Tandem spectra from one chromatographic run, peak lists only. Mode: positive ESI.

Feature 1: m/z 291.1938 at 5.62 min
85.1023;186
95.0542;102
151.1136;195
161.1035;90
183.0989;164
215.1874;135
230.2142;200
247.0928;192
257.2150;65
275.1993;305
291.1980;999

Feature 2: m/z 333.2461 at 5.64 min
89.0439;79
95.0889;25
133.0259;47
161.1311;75
179.1419;88
193.1306;123
201.0470;64
204.1769;75
223.1305;59
253.2040;70
253.2296;93
254.2147;59
255.2319;137
257.2413;56
273.1888;82
275.2207;64
287.1308;70
314.1703;54
315.2375;999
316.2244;131
317.2439;60
317.3571;56
331.2666;93
333.2468;238

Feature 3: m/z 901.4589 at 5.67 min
371.2767;999
372.2793;205
373.2826;39
451.2334;27
473.2151;298
474.2238;30
821.5013;136
822.5013;61
823.5007;22

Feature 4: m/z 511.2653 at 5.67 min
222.1161;20
267.1587;28
371.2758;999
372.2797;178
429.3203;21
431.2808;21
431.3144;23
451.2305;273
452.2345;41
467.2373;24
473.2180;39

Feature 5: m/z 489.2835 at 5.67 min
89.0572;63
119.0851;78
124.0844;93
133.0866;80
159.1035;56
175.1122;58
175.1420;69
177.1141;118
196.1163;63
197.0799;71
199.2112;54
221.0823;76
229.9372;47
239.1446;52
267.1564;47
349.2941;999
350.3009;134
351.3065;56
365.1614;54
385.0982;55
393.3173;192
394.3300;111
407.2151;55
410.3514;311
411.2171;101
411.3400;101
429.2675;61
486.3628;50

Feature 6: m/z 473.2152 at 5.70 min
89.0600;25
133.0862;66
177.1142;46
239.1497;189
240.1525;23
243.2332;38
393.3215;999
394.3250;201
395.3267;30
473.2106;94

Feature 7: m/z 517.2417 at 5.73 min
110.1017;10
153.1418;11
157.1044;13
171.1082;9
173.1003;12
177.1079;10
184.0724;12
189.1355;9
209.0963;15
239.1285;9
241.2119;16
243.1347;17
243.2427;27
253.1066;9
257.0881;8
283.1785;33
284.1822;16
287.2607;13
305.2049;9
349.2443;9
355.2620;18
397.2896;38
398.2899;13
437.2888;10
437.3467;195
438.3522;31
499.3097;12
517.2418;999

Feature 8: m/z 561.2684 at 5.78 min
89.0589;7
117.0910;6
133.0866;9
151.0345;6
177.1119;21
183.1365;5
199.2081;6
221.0759;6
243.2351;16
283.1771;15
287.2502;17
291.1939;8
309.1872;7
327.2016;32
349.2341;6
393.2571;12
441.3196;77
442.3213;20
457.3110;9
479.3141;6
481.3172;11
481.3726;203
482.3041;6
482.3723;31
483.3803;7
499.3904;7
559.3685;6
561.2675;999

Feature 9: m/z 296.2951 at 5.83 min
295.2205;8
296.2952;999

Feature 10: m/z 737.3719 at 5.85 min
165.0902;37
177.1173;40
203.1849;41
239.0948;34
243.2341;50
265.1032;37
275.2006;42
286.0890;39
287.1478;39
297.2480;38
341.2404;35
371.2368;36
409.2336;32
421.2214;34
432.1945;32
443.2225;35
484.3540;47
574.3994;43
617.4205;226
618.4271;51
633.4095;35
635.4289;50
636.4327;44
637.4277;65
657.4747;153
658.4828;88
701.5331;38
737.3677;999

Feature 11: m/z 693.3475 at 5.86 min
117.0894;140
123.0816;132
169.1200;109
170.0975;138
199.2007;176
227.1500;107
239.1509;112
265.1300;154
265.2482;134
296.2768;96
317.2491;132
331.1382;100
333.2062;120
341.2699;522
359.1689;98
367.2482;116
377.1556;116
388.2413;114
421.2172;272
424.1920;100
437.2057;152
459.3376;127
467.2543;109
491.2828;134
611.3057;96
613.4510;250
691.4092;145
693.3490;999

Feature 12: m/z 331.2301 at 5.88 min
95.0846;113
97.0991;259
105.0688;241
109.0637;186
111.1190;110
137.0939;268
139.1140;183
189.1659;180
217.1979;350
239.2337;210
253.2189;722
254.9945;85
255.2324;125
256.1749;107
267.1683;149
268.2767;91
270.2144;116
270.2414;125
271.2072;55
285.1852;76
299.2067;999
300.2100;366
301.2273;165
307.2107;140
315.2408;213
329.2021;113

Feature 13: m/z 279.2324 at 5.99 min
85.0632;476
92.0589;372
97.0997;320
110.1069;444
123.1231;725
127.0740;659
127.1133;470
137.1302;359
149.0255;463
149.0954;444
165.0857;457
167.1062;307
175.1109;620
181.1173;346
182.1259;379
201.1604;281
205.1566;300
206.0906;359
209.1489;999
221.1837;339
223.1674;431
233.1889;339
244.2104;424
253.0441;313
253.1440;326
260.2142;405
261.2175;588
277.2226;640

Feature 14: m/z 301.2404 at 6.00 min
93.0717;185
95.0814;63
96.0903;93
97.1025;87
107.0814;110
109.1010;194
111.0798;88
121.1002;288
123.1136;73
135.1195;203
137.1410;89
150.1344;75
157.1224;94
171.1430;75
191.1180;68
191.1776;672
198.1369;73
209.1893;999
210.1931;227
216.1371;57
227.2018;172
228.2042;57
231.2229;83
246.2392;74
269.1329;68
283.2271;512
284.2349;73
301.2418;306

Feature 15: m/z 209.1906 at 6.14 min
91.0564;144
109.1014;108
135.1160;165
173.1338;174
190.1659;146
191.1399;135
191.1821;201
192.1827;199
209.1921;999

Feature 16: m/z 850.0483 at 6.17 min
236.9610;27
276.9809;36
299.9384;34
319.9331;34
339.9429;21
340.9296;25
348.9759;26
351.1926;24
358.9410;27
360.9358;32
388.9922;29
400.9436;21
411.9527;22
543.9591;27
563.9662;47
583.9787;34
637.9565;20
655.9891;26
675.9790;104
695.9973;47
807.9991;999
809.0076;153
810.0051;24
850.0441;378

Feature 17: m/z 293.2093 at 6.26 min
95.0843;45
105.0703;35
110.0710;54
117.0721;31
125.0953;55
137.1353;15
160.0633;38
161.1299;58
175.1502;21
189.1151;30
217.1921;36
229.2010;17
231.2032;13
241.1942;22
264.1976;26
277.2231;214
291.2422;64
293.2115;999

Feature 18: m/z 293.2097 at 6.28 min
91.0572;70
99.0557;86
129.0538;54
151.1416;61
161.1282;59
165.0858;71
177.1613;26
191.1023;38
197.1557;61
212.1669;75
217.1944;51
257.1869;53
270.1396;36
275.1894;48
277.2146;43
291.0373;25
291.1016;46
291.1930;109
291.2341;72
291.2739;48
293.2078;999

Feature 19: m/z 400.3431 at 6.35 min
85.0291;113
86.0337;35
121.1003;27
144.1054;42
156.0352;15
171.1441;36
202.1630;37
205.0524;36
239.2395;16
263.2288;19
281.2461;39
282.2532;37
293.2318;36
296.2887;54
298.2679;13
299.1608;19
305.2452;44
318.2885;37
323.2523;17
340.2191;31
341.2658;62
359.1487;38
378.2038;33
398.3327;41
400.3457;999

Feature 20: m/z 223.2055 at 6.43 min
95.0843;213
137.0891;199
159.9681;98
205.1892;210
223.2027;999

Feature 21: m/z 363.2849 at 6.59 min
82.0714;347
95.0856;256
117.0519;213
123.1158;208
129.1265;421
151.0986;217
179.0521;282
185.1290;235
195.1225;495
195.1741;317
199.0268;213
199.1705;208
211.2102;543
229.2195;347
232.0724;200
235.1168;265
243.1351;243
285.2444;999
286.2426;200
299.1377;465
300.1248;282
301.1299;200
301.2249;274
303.2487;508
303.2827;308
321.1550;274
347.2563;239
361.2417;317

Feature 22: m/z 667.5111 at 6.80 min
339.2513;554
340.2524;120
351.2503;999
352.2534;209

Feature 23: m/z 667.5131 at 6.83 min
339.2501;509
340.2527;114
341.2541;25
351.2506;999
352.2545;232
353.2514;29

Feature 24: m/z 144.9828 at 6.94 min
103.0766;68
103.9551;150
121.9662;603
122.9739;69
123.9696;50
131.9611;140
144.9811;999

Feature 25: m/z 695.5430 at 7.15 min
353.2668;274
354.2698;46
365.2658;999
366.2695;195

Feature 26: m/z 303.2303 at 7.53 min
111.1206;98
125.0966;52
163.1089;29
189.1267;67
189.1682;27
192.1925;19
228.1288;86
256.2314;76
268.1676;45
277.2054;66
285.2123;63
303.2320;999

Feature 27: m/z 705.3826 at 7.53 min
239.0884;8
309.1277;7
585.4304;65
586.4373;21
625.4832;28
705.3827;999

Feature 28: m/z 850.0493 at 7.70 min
156.0807;45
159.0866;42
163.0713;41
165.9416;46
231.1548;38
245.9321;57
257.9319;38
289.1697;41
299.9279;71
367.2267;46
391.9347;39
403.0880;44
412.3276;39
425.3024;92
429.9541;41
431.9418;39
479.3492;39
481.3094;55
489.3206;45
500.9959;39
506.3513;67
543.9648;40
675.9655;140
696.0004;56
808.0004;999
809.0087;158
847.5609;49
850.0543;225

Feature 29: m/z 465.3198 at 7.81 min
85.1002;13
93.0726;12
153.0549;23
153.0897;10
176.1079;14
188.1821;13
190.0877;10
195.1705;10
199.1807;12
208.1074;10
212.1526;10
227.1676;10
266.1744;9
283.2638;11
299.2016;10
313.2758;30
314.2789;18
336.2635;12
364.2552;10
407.3264;170
408.3328;16
417.3393;10
426.3847;11
427.3873;9
434.9517;10
447.1313;11
463.3343;32
465.3172;999

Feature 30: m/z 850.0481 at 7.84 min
83.0861;34
194.0008;28
227.1273;29
232.9194;32
245.9416;27
269.9411;35
299.9222;51
319.9429;50
359.9498;36
407.3185;31
411.9400;34
465.3194;30
469.3651;29
515.9510;32
543.9564;85
544.9417;42
563.9609;106
649.4609;40
655.9769;28
675.9826;163
695.9877;51
778.2169;35
807.9987;999
808.9991;201
810.0033;29
847.4895;31
847.5698;56
850.0512;399

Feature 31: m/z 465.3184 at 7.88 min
93.0704;97
133.1028;131
144.0793;146
177.0934;93
189.0957;71
190.0980;130
210.1263;124
229.1532;95
230.2466;68
254.0740;73
299.0588;121
300.0641;51
314.2680;79
319.1722;102
324.0923;139
376.2023;88
389.2142;53
396.0293;68
407.3300;75
421.2880;77
422.2117;102
425.2355;40
445.3283;68
445.3668;157
449.3858;55
454.3768;75
463.3376;584
465.3170;999

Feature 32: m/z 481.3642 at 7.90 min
115.0882;94
163.1412;68
167.0742;55
169.1885;66
183.1781;63
191.0978;95
203.1233;63
207.1042;74
231.2148;108
242.2155;72
243.2132;52
270.2758;95
274.1543;79
280.2699;136
298.2833;131
307.1416;84
321.2632;62
363.1424;59
391.3170;53
399.3166;62
419.3645;55
421.3175;56
463.4612;63
464.2477;57
465.3539;84
479.1791;83
479.3444;568
481.3635;999

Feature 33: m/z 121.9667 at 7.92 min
103.9569;134
121.9659;999

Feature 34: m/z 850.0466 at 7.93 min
179.1443;66
228.9086;59
237.9544;64
238.9451;53
245.9480;45
248.9137;92
269.1432;74
271.2290;46
287.1957;47
341.9133;53
359.9356;48
425.2115;51
429.2706;76
441.2624;55
442.2627;52
451.9670;53
493.3510;56
509.3246;58
523.9672;50
563.9938;51
567.2924;47
655.9824;63
675.9781;177
808.0071;999
808.9999;245
809.9957;49
847.5495;107
850.0440;463

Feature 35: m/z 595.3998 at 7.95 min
101.0724;64
115.0345;34
133.0898;35
157.0654;43
178.1172;31
226.0809;45
235.1443;43
239.1447;37
245.1589;41
267.1563;44
280.1688;37
287.0610;39
287.1487;65
301.1810;31
310.3094;39
313.1834;124
314.1866;68
341.1717;31
361.2327;35
377.3022;31
463.2533;31
520.4072;43
531.3976;58
533.4237;48
592.3650;31
592.4332;32
593.3929;47
595.4009;999

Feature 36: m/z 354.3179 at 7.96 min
95.0809;220
141.0570;196
147.1153;208
153.1086;171
155.0847;212
193.1183;224
225.1149;196
228.0376;171
230.1707;53
265.2512;412
266.2525;175
271.2635;396
273.2589;285
294.0970;159
313.2985;236
314.2983;163
319.3030;204
331.3013;599
332.2995;489
339.1255;90
352.2406;245
352.2780;135
352.3399;171
354.3159;999

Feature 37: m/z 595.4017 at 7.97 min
109.1006;97
133.0823;123
182.0849;85
203.1270;102
267.1564;93
268.1229;75
270.2924;67
276.1638;82
285.1467;145
310.3179;67
313.1708;101
327.1769;69
327.3506;123
329.1640;76
331.2993;86
337.1065;71
341.1705;92
358.3454;88
360.2358;85
367.1758;93
447.3286;97
450.3205;114
538.3149;94
538.3719;84
579.3309;116
592.3683;89
593.4056;279
595.4039;999

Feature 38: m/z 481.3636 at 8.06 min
95.0859;59
109.1047;54
117.0899;73
156.0753;60
195.0986;68
208.1077;58
227.1343;77
231.1796;87
233.1700;53
246.1698;46
256.2605;58
272.2181;65
273.1808;60
281.2091;59
308.3040;64
322.2425;54
347.2496;79
361.2592;50
411.2209;59
422.3370;46
450.3355;64
463.7259;42
464.6768;67
465.4175;59
479.2763;85
479.3464;379
479.4070;73
481.3666;999

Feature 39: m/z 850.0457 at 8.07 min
193.1165;50
224.1314;46
235.1033;52
245.9386;45
246.9246;88
248.9175;48
254.9697;56
273.9253;43
315.9647;51
319.9401;49
327.2398;52
337.1039;46
388.9791;54
411.9385;53
431.9663;110
435.3137;148
437.1767;58
440.3215;48
543.9691;45
563.9701;116
587.3134;68
675.9813;145
676.9807;52
750.5358;49
808.0049;999
809.0053;83
847.5787;69
850.0467;304

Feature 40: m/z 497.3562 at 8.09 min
128.1193;87
153.0933;73
164.1042;115
165.1204;73
181.1192;91
203.1251;100
245.2246;87
339.1804;93
343.2330;72
355.0434;98
355.2595;86
381.2724;316
383.3021;86
389.0524;136
423.2945;84
435.1917;72
439.3096;96
440.3250;119
458.3783;70
461.0831;105
465.3640;75
478.3624;72
481.2123;86
494.2176;73
494.3467;96
495.3761;129
495.4577;140
497.3594;999

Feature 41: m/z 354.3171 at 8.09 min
93.0365;211
101.0415;165
111.0603;176
111.1168;148
131.0918;122
168.1126;48
221.0844;142
239.2043;230
255.2352;111
291.2591;60
295.2825;157
313.1766;117
313.2942;77
313.3070;120
314.3015;117
331.3056;715
332.3043;305
333.3061;151
337.2790;165
354.3133;999

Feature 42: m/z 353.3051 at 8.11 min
109.1006;59
115.0583;125
151.1494;172
155.1119;170
176.9634;80
215.1805;117
231.1489;88
287.1940;113
319.2923;102
331.3023;999
331.3353;111
332.3121;80
349.3152;76
351.2134;82

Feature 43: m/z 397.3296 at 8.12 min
86.0930;345
97.0617;278
97.1017;524
125.0929;672
132.1057;255
143.1029;291
144.1135;260
156.1375;197
165.1264;587
179.0976;282
207.1022;251
220.2128;354
235.2478;255
237.2239;470
238.2245;632
255.2300;564
256.2315;188
297.1565;237
297.2985;179
299.2874;260
321.2024;278
377.3313;188
379.3224;999
380.3285;394
395.2370;233
395.3248;224
395.3632;305
397.3350;627

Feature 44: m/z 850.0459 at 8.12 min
98.0695;52
175.9924;108
227.9203;53
228.9055;67
247.9102;80
248.9159;65
315.1077;58
319.9261;65
359.9716;68
368.9807;60
390.2985;72
412.9398;56
419.3034;74
429.9676;66
431.9576;55
451.3513;51
491.2630;59
515.9574;51
519.3611;76
523.9569;67
563.9705;57
675.9819;144
808.0012;999
809.0044;204
809.9820;85
830.5909;52
847.5295;105
850.0455;391

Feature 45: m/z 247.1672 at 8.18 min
124.0863;999
125.8883;52
247.1704;669

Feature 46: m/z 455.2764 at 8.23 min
95.0141;29
121.1016;89
125.1402;56
149.1342;65
163.1193;89
183.1304;68
184.8770;86
197.1546;73
210.0787;33
230.9920;82
247.1636;89
251.0856;41
253.0804;82
342.2731;41
372.1692;105
377.2665;46
405.8469;17
411.1652;56
443.5095;45
452.3572;38
452.4930;41
453.2495;71
453.3364;73
453.3938;26
455.2807;999

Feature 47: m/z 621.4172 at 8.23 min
89.0592;76
97.0998;79
128.0734;104
129.0975;76
139.0320;67
163.1147;142
177.0856;107
177.1152;132
233.1700;99
247.1649;84
253.2916;69
257.2495;136
267.9431;81
268.0775;88
275.2525;76
289.9495;77
291.2082;84
321.1347;80
323.1504;81
353.2068;91
367.1423;95
449.3139;82
451.2593;75
543.4252;69
618.4409;126
619.4161;157
619.4504;183
621.4250;999

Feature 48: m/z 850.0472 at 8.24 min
207.2101;48
227.9272;41
248.1010;43
296.9779;36
337.9579;36
340.9469;43
359.9400;36
361.1394;47
362.1953;47
429.9583;57
431.9330;37
451.9675;41
496.3620;37
543.9620;47
561.9796;40
563.9791;40
583.9948;40
675.9839;123
767.9910;41
771.5682;36
808.0038;999
809.0033;184
809.3580;40
810.0031;37
845.5649;37
847.5868;64
848.5107;40
850.0488;393

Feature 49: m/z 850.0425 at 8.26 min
165.0850;46
176.1387;97
235.1319;46
247.0092;54
300.9346;43
311.3070;50
328.9791;64
339.1736;64
359.1743;50
371.1126;44
388.9779;44
410.0085;53
431.9432;49
443.2855;44
471.9693;46
482.0083;45
524.3489;50
543.9374;42
563.9635;91
583.9694;108
655.9767;43
675.9847;135
731.5357;77
807.9963;999
809.0042;135
846.5564;45
847.5288;53
850.0467;500

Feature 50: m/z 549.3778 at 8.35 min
99.0788;192
111.1148;219
149.1367;168
195.1008;192
216.1633;188
220.2130;149
221.1121;255
239.1216;360
261.1807;165
262.2551;184
280.1975;161
284.2648;176
291.1966;212
311.2576;161
319.0356;153
334.2044;168
338.3358;149
341.2348;259
343.2534;208
432.3330;219
510.4825;208
528.4921;176
532.2457;180
534.1960;239
547.3556;188
547.4016;540
547.4857;215
549.3728;999

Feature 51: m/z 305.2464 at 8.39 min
87.0447;148
181.0150;166
217.1427;111
265.1127;185
303.1441;102
303.2209;108
305.2429;999

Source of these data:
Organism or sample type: Homo sapiens
Mass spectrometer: maXis
Preparation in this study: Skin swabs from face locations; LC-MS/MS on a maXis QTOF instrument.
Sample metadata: material: facial skin swab; treatment: Colgate facial cleanser; time: day 14, 88 hours after use
Data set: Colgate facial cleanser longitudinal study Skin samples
